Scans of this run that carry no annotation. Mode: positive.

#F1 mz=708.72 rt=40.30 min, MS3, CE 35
#	m/e	norm. int.
1	443.17	0.03
2	444.08	0.03
3	453.46	0.03
4	528.24	0.04
5	535.94	0.03
6	586.01	0.17
7	588.45	0.04
8	604.67	0.04
9	627.39	0.05
10	634.06	0.07
11	665.72	0.15
12	672.28	0.06
13	675.15	0.54
14	692.06	0.09
15	695.28	1.00
16	696.25	0.03
17	697.62	0.07
18	700.14	0.03

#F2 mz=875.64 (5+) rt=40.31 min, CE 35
#	m/e	norm. int.
1	750.10	0.19
2	806.32	0.16
3	832.03	0.20
4	846.91	0.18
5	849.83	0.18
6	850.43	0.43
7	857.30	0.17
8	897.33	0.47
9	915.00	0.84
10	947.79	0.72
11	980.02	1.00
12	1007.41	0.24
13	1012.14	0.31
14	1040.88	0.15
15	1978.57	0.25
16	1981.54	0.49
17	1986.90	0.31
18	1992.47	0.28

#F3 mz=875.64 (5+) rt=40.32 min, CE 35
#	m/e	norm. int.
1	750.06	0.41
2	806.37	0.19
3	816.45	0.22
4	832.29	0.61
5	846.66	0.19
6	850.20	0.55
7	856.93	0.35
8	897.15	0.60
9	914.93	0.84
10	947.68	1.00
11	980.00	1.00
12	1007.63	0.28
13	1012.08	0.47
14	1040.65	0.28
15	1839.45	0.20
16	1937.06	0.20
17	1961.97	0.71
18	1972.68	0.53

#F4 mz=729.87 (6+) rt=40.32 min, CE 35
#	m/e	norm. int.
1	695.38	0.39
2	708.74	0.54
3	714.30	0.20
4	717.33	0.50
5	758.42	0.18
6	767.88	0.29
7	784.33	0.16
8	785.57	0.22
9	809.98	0.21
10	818.01	0.14
11	832.29	1.00
12	850.29	0.28
13	868.97	0.48
14	1930.81	0.64
15	1938.56	0.13
16	1975.06	0.15
17	1981.08	0.23
18	1996.76	0.19

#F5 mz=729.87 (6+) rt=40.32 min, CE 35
#	m/e	norm. int.
1	695.42	0.24
2	708.70	0.90
3	714.17	0.36
4	717.17	0.64
5	718.01	0.13
6	749.93	0.30
7	758.23	0.15
8	767.75	0.19
9	784.19	0.33
10	785.42	0.40
11	806.30	0.20
12	809.85	0.17
13	832.12	1.00
14	850.24	0.27
15	868.82	0.67
16	1928.51	0.28
17	1941.32	0.22
18	1955.27	0.28

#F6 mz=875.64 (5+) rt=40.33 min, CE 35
#	m/e	norm. int.
1	806.40	0.16
2	832.16	0.40
3	846.66	0.18
4	850.26	0.61
5	857.32	0.17
6	865.30	0.19
7	897.27	0.52
8	915.16	1.00
9	947.53	0.44
10	948.18	0.40
11	980.11	0.83
12	1011.92	0.32
13	1040.69	0.17
14	1062.76	0.23
15	1953.57	0.21
16	1958.56	0.17
17	1987.03	0.25
18	1996.82	0.16

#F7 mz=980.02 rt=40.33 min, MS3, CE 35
#	m/e	norm. int.
1	332.86	0.16
2	360.43	0.27
3	597.14	0.15
4	666.50	0.63
5	702.43	0.12
6	865.17	0.22
7	869.22	0.09
8	897.59	0.15
9	910.96	0.17
10	912.92	0.35
11	915.66	0.27
12	938.57	0.10
13	948.12	0.59
14	958.37	0.29
15	959.01	0.17
16	963.94	0.38
17	964.82	1.00
18	966.58	0.26

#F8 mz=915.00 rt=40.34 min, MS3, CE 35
#	m/e	norm. int.
1	473.27	0.03
2	591.93	0.06
3	602.49	0.05
4	642.82	0.12
5	666.32	0.18
6	667.64	0.11
7	728.37	0.06
8	767.99	0.05
9	817.86	0.37
10	828.02	0.07
11	829.44	0.27
12	841.32	0.16
13	862.46	0.15
14	866.76	0.19
15	869.11	0.55
16	875.65	0.22
17	877.60	1.00
18	878.51	0.60

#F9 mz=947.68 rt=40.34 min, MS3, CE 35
#	m/e	norm. int.
1	263.22	0.15
2	316.44	0.10
3	500.33	0.13
4	502.36	0.13
5	541.79	0.10
6	568.59	0.19
7	634.58	0.10
8	666.41	0.23
9	667.40	0.18
10	781.32	0.12
11	862.34	0.55
12	892.66	0.33
13	897.33	0.09
14	902.30	0.40
15	921.51	1.00
16	922.47	0.18
17	925.37	0.14
18	928.03	0.32

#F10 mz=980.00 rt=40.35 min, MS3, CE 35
#	m/e	norm. int.
1	463.63	0.07
2	513.34	0.05
3	665.97	0.06
4	816.04	0.12
5	871.95	0.31
6	887.03	0.19
7	913.61	0.11
8	936.82	0.05
9	938.54	1.00
10	947.30	0.04
11	948.03	0.46
12	952.29	0.37
13	958.40	0.78
14	964.77	0.87

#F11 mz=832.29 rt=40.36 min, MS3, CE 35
#	m/e	norm. int.
1	666.54	0.13
2	680.42	0.09
3	705.65	0.11
4	708.80	0.29
5	719.18	0.10
6	749.91	0.11
7	758.78	0.20
8	761.78	0.30
9	765.90	0.10
10	767.41	1.00
11	768.36	0.12
12	783.21	0.09
13	785.50	0.11
14	786.23	0.14
15	790.88	0.17
16	799.54	0.18
17	800.18	0.19
18	820.60	0.16

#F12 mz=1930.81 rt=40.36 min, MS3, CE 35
#	m/e	norm. int.
1	1771.72	1.00
2	1784.93	0.35
3	1841.90	0.30
4	1863.64	0.34
5	1879.72	0.47
6	1888.47	0.36
7	1890.26	0.78
8	1897.86	0.28
9	1900.13	0.30
10	1901.26	0.24
11	1903.02	0.52
12	1908.29	0.31
13	1915.41	0.26
14	1920.26	0.84
15	1924.09	0.34
16	1925.12	0.39
17	1929.31	0.39
18	1931.05	0.47

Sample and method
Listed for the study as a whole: food metagenome, blank sample
Instrument: LTQ-FT (Thermo Fisher Scientific)
Sample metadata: organism: food metagenome; food: Pork hum
Dataset: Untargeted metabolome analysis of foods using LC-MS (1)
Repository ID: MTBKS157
